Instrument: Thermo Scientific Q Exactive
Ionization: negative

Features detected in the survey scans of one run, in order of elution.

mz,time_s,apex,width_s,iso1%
717.018,922,2.1e5,7,-
304.945,922,8.8e4,7,-
710.980,922,5.8e4,4,-
387.103,922,5.7e4,5,-
867.016,923,3.2e5,10,55
140.994,923,2.9e5,4,-
512.986,923,2.6e5,3,-
874.485,923,2.5e5,8,-
155.032,923,2.3e5,10,-
472.003,923,2.2e5,4,-
662.511,923,8.8e4,12,-
305.077,923,7.6e4,4,-
222.986,923,7.0e4,4,-
157.011,924,2.4e5,28,-
919.998,924,2.3e5,8,-
715.653,924,1.8e5,13,-
141.123,924,1.7e5,9,-
388.275,924,1.7e5,16,-
141.072,924,2.3e5,3,-
209.999,924,2.0e5,11,-
387.784,924,1.9e5,19,-
635.991,924,9.9e4,3,-
621.998,924,9.2e4,3,-
72.072,924,7.3e4,16,-
744.012,925,4.4e5,10,-
785.515,925,3.5e5,4,-
632.532,925,3.1e5,17,-
633.538,925,2.9e5,19,-
714.432,925,2.0e5,19,-
962.549,925,1.9e5,3,-
797.496,925,7.9e4,10,-
604.516,925,4.3e5,9,-
308.031,925,4.2e5,20,-
662.009,925,3.2e5,7,-
715.645,925,1.9e5,16,-
798.544,925,1.9e5,7,-
118.041,925,1.7e5,10,-
224.130,925,1.6e5,4,-
577.548,925,1.5e5,11,-
703.011,926,2.9e5,9,-
691.186,926,2.3e5,28,-
741.004,926,4.5e5,13,-
897.496,926,3.7e5,39,-
633.546,926,3.4e5,17,-
140.008,926,3.1e5,3,-
963.052,926,3.0e5,11,-
987.013,926,2.9e5,4,-
908.017,926,2.7e5,9,-
563.514,926,1.8e5,3,-
783.026,926,8.9e4,6,-
636.018,926,8.9e4,7,-
662.999,926,7.7e4,8,-
319.038,926,7.2e4,7,-
70.320,926,4.7e4,6,-
292.011,927,1.8e5,20,-
101.024,927,8.3e4,4,-
128.004,927,3.1e5,12,-
826.016,927,3.1e5,12,-
636.043,928,3.2e5,13,-
728.523,928,2.7e5,6,-
374.006,928,2.4e5,5,-
158.939,928,2.2e5,14,-
306.198,928,2.1e5,21,-
511.026,928,1.8e5,4,-
113.993,928,9.7e4,7,-
505.767,928,7.7e4,3,-
593.030,928,7.0e4,5,-
304.945,928,6.8e4,6,-
674.538,929,3.4e5,7,-
632.525,929,2.9e5,22,-
306.196,929,2.4e5,16,-
82.003,929,2.3e5,3,-
80.925,929,6.3e4,12,-
839.046,929,4.3e5,8,-
785.014,929,4.2e5,5,-
687.020,929,3.7e5,4,-
826.515,929,3.0e5,4,-
714.425,929,2.3e5,3,-
945.007,929,2.2e5,4,-
621.008,929,2.2e5,6,-
915.487,929,2.1e5,4,-
526.987,929,1.5e5,19,-
486.006,929,7.8e4,8,-
701.023,930,3.2e5,3,-
757.544,930,2.1e5,6,-
305.857,930,2.0e5,13,-
387.787,930,1.7e5,21,-
305.085,930,1.3e5,8,-
223.058,930,7.1e4,8,-
769.524,930,1.5e5,3,-
731.011,931,3.6e5,4,-
956.489,931,2.6e5,3,-
837.995,931,2.3e5,4,-
149.055,931,2.1e5,23,-
669.980,931,1.5e5,3,-
140.009,931,1.2e5,11,-
735.006,931,8.0e4,4,-
125.993,931,7.7e4,17,-
568.009,931,7.5e4,10,-
710.481,931,3.4e5,7,-
914.984,931,3.0e5,6,-
82.003,931,2.5e5,3,-
429.023,931,2.4e5,14,-
374.013,931,1.7e5,3,-
140.838,931,1.4e5,8,-
927.968,931,9.2e4,3,-
524.995,931,8.3e4,7,-
224.130,931,8.1e4,7,-
426.737,931,6.9e4,6,-
141.042,932,3.4e5,5,-
141.235,932,1.9e5,5,-
140.910,932,1.2e5,12,-
628.978,932,5.9e4,3,-
141.037,932,4.2e5,6,-
553.988,932,3.0e5,10,61
635.991,932,2.8e5,3,-
576.997,932,2.6e5,4,-
792.482,932,2.6e5,3,74
967.967,932,2.3e5,3,-
140.798,932,2.0e5,6,-
141.052,932,1.9e5,5,-
710.981,932,1.3e5,4,-
262.876,932,7.6e4,12,-
504.996,932,5.9e4,4,-
754.973,932,5.7e4,6,-
140.992,933,4.5e5,4,-
658.976,933,4.0e5,6,-
512.986,933,3.4e5,4,-
140.986,933,2.4e5,10,-
822.981,933,2.4e5,8,-
740.978,933,2.3e5,8,-
688.973,933,2.1e5,4,-
833.483,933,2.0e5,3,-
885.964,933,1.5e5,3,-
344.813,933,1.4e5,3,-
404.003,933,1.4e5,6,-
942.996,933,1.4e5,6,-
180.931,933,1.3e5,11,-
836.976,933,1.3e5,6,-
322.995,933,1.3e5,5,-
721.959,933,1.2e5,5,100
212.090,933,1.1e5,3,-
595.491,933,1.1e5,7,-
222.986,933,1.1e5,6,-
927.467,933,6.7e4,4,-
141.000,934,4.0e5,5,-
586.974,934,3.4e5,7,-
472.003,934,2.3e5,5,-
669.478,934,2.3e5,8,-
360.990,934,2.1e5,8,-
803.961,934,1.9e5,6,-
628.477,934,1.9e5,11,-
412.992,934,1.8e5,3,-
672.970,934,1.7e5,4,-
904.984,934,1.7e5,6,-
508.964,934,1.7e5,2,-
224.999,934,1.5e5,17,-
292.003,934,1.4e5,8,-
576.972,934,1.4e5,6,-
203.032,934,1.4e5,7,-
884.955,934,1.3e5,4,-
676.992,934,1.1e5,9,-
141.052,934,1.1e5,4,-
729.975,934,1.1e5,4,-
639.956,934,7.3e4,5,-
389.005,934,6.9e4,3,-
425.004,934,6.7e4,6,-
331.000,934,6.5e4,6,-
340.990,934,5.6e4,6,-
815.943,934,5.4e4,5,-
89.024,934,3.9e5,12,-
545.972,934,3.6e5,3,52
238.994,934,2.5e5,12,-
606.970,934,2.1e5,5,-
442.992,934,1.8e5,7,-
565.968,934,1.7e5,5,-
345.220,934,1.5e5,6,-
181.087,934,1.4e5,10,-
802.953,934,1.3e5,4,-
720.950,934,1.0e5,5,-
505.472,934,1.0e5,3,-
198.074,934,9.7e4,6,-
267.090,935,1.5e5,3,-
590.967,935,1.5e5,5,-
104.035,935,1.1e5,3,-
638.947,935,1.0e5,6,-
307.998,935,3.5e5,9,-
140.992,935,2.8e5,3,-
201.020,935,2.3e5,6,-
114.936,935,2.2e5,6,-
197.048,935,2.2e5,6,-
157.011,935,1.9e5,8,-
265.075,935,1.5e5,5,-
524.967,935,1.3e5,3,-
318.068,935,1.2e5,5,-
647.971,935,1.1e5,6,48
463.969,935,9.5e4,3,-
557.953,935,9.4e4,5,-
221.155,935,7.4e4,5,-
554.006,935,7.0e4,6,-
180.037,936,3.3e5,6,-
504.970,936,2.1e5,7,-
343.001,936,1.7e5,8,-
183.013,936,1.6e5,11,-
258.986,936,1.5e5,15,-
186.038,936,1.2e5,6,-
117.001,936,1.2e5,3,-
235.181,936,1.1e5,7,-
101.006,936,1.0e5,7,-
215.015,936,8.8e4,5,-
82.003,936,8.7e4,5,-
258.047,936,8.6e4,8,-
97.026,936,4.4e4,9,-
236.065,936,3.5e5,7,-
598.954,936,3.4e5,7,-
185.076,936,1.7e5,5,-
388.022,936,1.6e5,3,-
137.027,936,1.4e5,8,-
352.213,936,1.3e5,6,-
76.970,936,1.3e5,7,-
239.039,936,1.3e5,2,-
166.983,937,4.0e5,5,-
141.042,937,2.1e5,3,-
118.051,937,1.8e5,68,-
104.035,937,1.7e5,7,-
227.005,937,1.3e5,7,-
180.932,937,1.1e5,6,-
381.009,937,8.6e4,14,-
141.051,937,8.4e4,8,-
140.979,937,7.5e4,6,-
483.965,937,7.3e4,2,-
93.046,937,6.6e4,3,-
352.006,937,6.3e4,6,-
114.936,938,4.4e5,2,-
516.951,938,2.0e5,11,-
622.915,938,7.2e4,3,-
138.987,938,5.2e4,7,-
129.976,938,5.0e4,4,-
196.994,938,4.1e5,6,-
299.006,938,1.4e5,42,-
99.038,938,9.8e4,6,-
283.023,938,4.3e4,7,-
125.993,938,4.3e4,3,-
224.165,939,3.4e5,9,13
138.019,939,1.8e5,14,-
227.087,939,1.5e5,86,-
147.946,939,1.3e5,45,-
98.974,939,1.1e5,6,-
283.028,939,8.9e4,28,-
101.010,939,5.5e4,14,-
103.957,939,5.3e4,3,-
103.022,939,5.3e4,6,-
250.145,939,4.9e4,6,-
198.991,939,4.8e4,3,-
219.175,939,4.7e4,6,-
411.983,939,4.6e4,5,-
260.998,939,2.4e5,30,-
369.980,939,7.8e4,3,-
313.171,939,6.0e4,10,-
200.023,939,5.7e4,6,-
556.944,939,4.4e4,9,-
434.948,940,2.0e5,12,-
100.010,940,1.9e5,22,-
74.024,940,9.0e4,56,-
149.944,940,7.1e4,7,-
320.047,940,5.6e4,2,-
347.990,940,4.5e4,2,-
234.150,940,4.2e4,6,-
172.958,940,4.2e5,9,-
73.029,940,4.1e5,8,-
154.947,940,2.2e5,10,-
101.061,940,1.8e5,24,-
278.000,940,1.7e5,6,-
313.931,940,1.1e5,3,-
232.979,940,9.7e4,10,-
294.000,940,9.6e4,3,-
355.978,940,7.5e4,2,-
389.291,940,6.3e4,3,-
242.995,940,4.8e4,4,-
232.924,940,4.2e4,6,-
287.977,940,4.2e4,5,-
352.945,941,2.1e5,16,-
235.953,941,1.9e5,7,-
148.970,941,1.5e5,6,-
106.041,941,1.5e5,5,-
135.971,941,9.9e4,7,-
278.986,941,9.0e4,11,-
147.962,941,6.7e4,6,-
173.957,941,5.7e4,4,-
137.024,941,5.6e4,11,-
162.940,941,5.6e4,6,-
116.934,942,3.4e5,5,-
176.983,942,4.3e5,26,-
123.902,942,4.0e5,3,-
101.981,942,3.3e5,9,-
270.942,942,1.8e5,46,-
158.989,942,8.9e4,38,-
248.072,942,5.3e4,5,-
77.015,942,5.1e4,7,-
113.024,942,5.1e4,6,-
117.929,943,2.2e5,4,-
115.921,943,1.2e5,13,-
162.960,943,1.0e5,48,-
236.953,944,3.2e5,5,-
99.926,944,1.3e5,8,-
96.976,944,1.1e5,5,-
159.939,944,1.0e5,6,-
98.975,944,9.7e4,8,-
132.923,944,7.8e4,9,-
162.893,944,4.3e4,7,-
223.127,944,1.6e5,7,-
160.935,944,1.3e5,5,-
195.905,944,7.8e4,5,-
262.955,944,6.1e4,14,-
389.291,944,4.6e4,34,-
237.953,944,4.4e4,4,-
255.233,945,1.8e5,137,-
114.934,945,1.1e5,7,-
283.264,945,7.7e4,43,-
147.022,945,6.2e4,9,-
392.938,945,5.7e4,20,-
181.088,945,5.4e4,4,-
474.940,945,4.6e4,11,-
100.985,946,1.4e5,41,-
118.927,946,6.4e4,8,-
141.029,946,2.7e5,5,-
85.999,946,2.4e5,12,-
141.040,946,1.2e5,3,-
98.975,946,8.5e4,5,-
99.038,946,8.4e4,3,-
188.939,946,8.1e4,39,-
82.003,946,6.4e4,4,-
141.196,946,6.0e4,3,-
126.860,946,5.0e4,4,-
140.982,946,4.7e4,6,-
142.074,947,1.0e5,5,-
458.909,948,4.2e4,24,-
129.056,948,1.5e5,17,-
144.975,948,9.2e4,36,-
176.044,950,4.6e4,44,-
77.015,950,4.9e4,5,-
134.973,950,4.5e4,17,-
141.235,950,4.3e4,6,-
125.900,951,3.2e5,61,-
141.034,951,1.3e5,5,-
140.999,951,1.3e5,6,-
376.907,951,6.4e4,35,-
188.905,951,6.2e4,35,-
125.899,952,2.3e5,60,-
127.897,953,1.1e5,59,-
129.056,953,1.3e5,3,-
147.022,954,5.7e4,11,-
222.914,954,6.0e4,6,-
130.060,954,4.9e4,11,-
223.128,954,4.4e4,5,-
157.994,955,5.4e4,41,-
186.103,956,9.2e4,39,-
310.935,956,8.7e4,45,-
145.050,956,4.2e4,13,-
77.015,956,4.1e4,5,-
140.992,957,5.6e4,7,-
116.934,957,4.5e5,132,-
141.041,957,5.6e4,12,-
140.999,958,8.0e4,8,-
130.060,959,4.5e4,2,-
365.051,960,1.1e5,84,-
77.015,960,5.2e4,7,-
400.868,962,4.3e4,31,-
294.903,962,6.2e4,37,-
130.060,963,4.6e4,87,-
146.909,964,5.6e4,15,-
145.970,968,7.6e4,67,-
131.035,968,5.7e4,98,-
211.882,968,5.5e4,27,-
135.895,968,5.3e4,30,-
215.837,969,1.7e5,44,-
334.896,969,4.3e4,35,-
141.069,969,4.5e5,4,-
367.047,970,4.7e4,80,-
147.023,971,5.8e4,10,-
228.932,971,7.9e4,48,-
134.895,972,4.5e5,32,-
136.892,972,1.4e5,33,-
155.065,972,6.0e4,10,-
96.960,973,9.9e4,72,-
146.909,974,5.2e4,12,-
271.998,975,1.4e5,106,-
217.836,975,7.0e4,45,-
272.883,975,6.1e4,24,-
98.972,976,1.5e5,22,-
270.003,978,3.4e5,106,9
147.023,978,5.2e4,12,-
141.070,981,4.1e5,8,-
140.964,983,2.0e5,3,-
239.040,984,1.9e5,26,-
241.012,984,4.8e4,57,-
155.065,986,8.2e4,16,-
140.963,988,2.9e5,5,4
141.070,991,2.8e5,7,-
140.964,992,2.6e5,5,-
